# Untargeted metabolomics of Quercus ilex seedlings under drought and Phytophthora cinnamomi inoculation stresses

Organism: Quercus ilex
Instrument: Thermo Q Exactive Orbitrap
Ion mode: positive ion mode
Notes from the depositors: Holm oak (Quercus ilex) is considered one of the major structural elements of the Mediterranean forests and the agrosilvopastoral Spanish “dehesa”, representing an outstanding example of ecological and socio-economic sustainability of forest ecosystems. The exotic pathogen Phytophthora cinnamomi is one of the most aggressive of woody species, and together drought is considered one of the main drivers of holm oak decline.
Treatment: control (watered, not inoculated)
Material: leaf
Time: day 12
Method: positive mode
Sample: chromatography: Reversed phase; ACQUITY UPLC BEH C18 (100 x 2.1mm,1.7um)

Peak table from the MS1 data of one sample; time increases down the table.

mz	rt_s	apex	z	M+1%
417.1725	315	4.7e6	-	-
412.2171	315	1.9e6	-	-
237.1101	315	1.4e6	-	-
179.1065	315	1.3e6	-	-
520.3461	315	1.2e6	-	-
575.2090	315	6.9e6	1	29
570.2537	315	4.5e6	-	-
541.1884	315	4.0e6	1	21
202.1435	315	3.2e6	-	-
423.1255	315	2.2e6	-	-
507.1579	315	1.9e6	-	-
485.1760	315	1.3e6	-	-
399.1619	315	1.1e6	-	-
487.2142	316	5.8e6	1	23
483.1466	316	5.5e6	-	-
371.1671	316	4.2e6	-	-
211.0962	316	3.2e6	-	-
623.2301	316	2.6e6	1	31
251.1272	316	2.6e6	1	15
639.0947	316	2.0e6	1	33
223.1327	316	1.7e6	-	-
477.1728	316	1.5e6	-	-
445.2038	316	1.1e6	-	-
465.2324	316	1.0e6	-	-
584.2693	317	9.6e6	1	32
153.1271	317	5.6e6	1	10
501.1934	317	5.4e6	1	24
477.1935	317	5.4e6	1	26
348.2012	317	3.7e6	-	-
182.1900	317	2.4e6	-	-
447.1467	317	2.2e6	1	17
489.1571	317	2.1e6	-	-
496.2380	317	2.0e6	1	24
317.1379	318	6.5e6	1	17
347.1484	318	5.9e6	1	23
375.1619	318	4.3e6	1	20
461.1623	318	2.6e6	-	-
211.1299	318	2.1e6	-	-
505.2031	318	2.1e6	-	-
399.1406	318	1.5e6	-	-
369.1303	318	1.4e6	-	-
507.3146	318	1.2e6	-	-
171.1376	318	1.1e6	-	-
391.1744	318	1.1e6	-	-
649.2667	318	1.0e6	-	-
563.2092	318	9.9e5	-	-
463.1779	319	9.5e6	-	-
223.0936	319	3.8e6	-	-
431.1669	319	2.7e6	-	-
571.1986	319	2.2e6	-	-
275.0909	319	2.2e6	-	-
583.2140	319	1.1e6	1	33
489.2300	319	1.1e6	-	-
400.1019	319	1.0e6	-	-
487.1778	320	7.9e6	1	22
465.1962	320	3.0e6	-	-
501.1726	320	2.2e6	-	-
611.4481	320	1.7e6	-	-
306.2277	320	1.3e6	-	-
447.1852	320	1.2e6	-	-
228.1592	320	1.2e6	-	-
491.3195	320	1.0e6	-	-
383.1306	320	7.8e6	1	17
196.0026	320	6.0e6	-	-
331.1534	320	4.8e6	1	23
378.1751	320	4.7e6	-	-
325.1277	320	4.5e6	1	18
214.1433	320	3.9e6	-	-
463.2163	320	3.5e6	1	19
393.2266	320	2.5e6	-	-
343.1382	320	2.0e6	-	-
313.0953	320	1.6e6	-	-
235.0727	320	1.5e6	-	-
523.3457	320	1.4e6	-	-
161.0958	320	1.3e6	-	-
371.1464	320	1.2e6	-	-
348.7722	321	4.4e6	2	39
481.2272	321	3.9e6	-	-
227.1637	321	3.2e6	1	15
473.1776	321	2.4e6	-	-
279.0536	321	2.0e6	-	-
451.1952	321	1.6e6	-	-
177.0907	322	9.9e6	1	10
212.1278	322	7.9e6	-	-
142.1224	322	5.0e6	-	-
195.1013	322	3.5e6	-	-
209.0805	322	3.3e6	-	-
266.0907	322	2.4e6	-	-
329.1590	323	8.5e6	1	18
493.2270	323	6.9e6	1	25
510.2537	323	4.9e6	1	23
303.0130	323	4.7e6	1	17
355.1721	323	2.7e6	-	-
313.1639	323	2.2e6	-	-
457.0370	323	2.1e6	1	24
267.1222	323	1.7e6	-	-
605.2193	323	1.5e6	-	-
153.1271	323	6.7e6	-	-
139.1115	323	6.1e6	-	-
498.4005	323	4.0e6	-	-
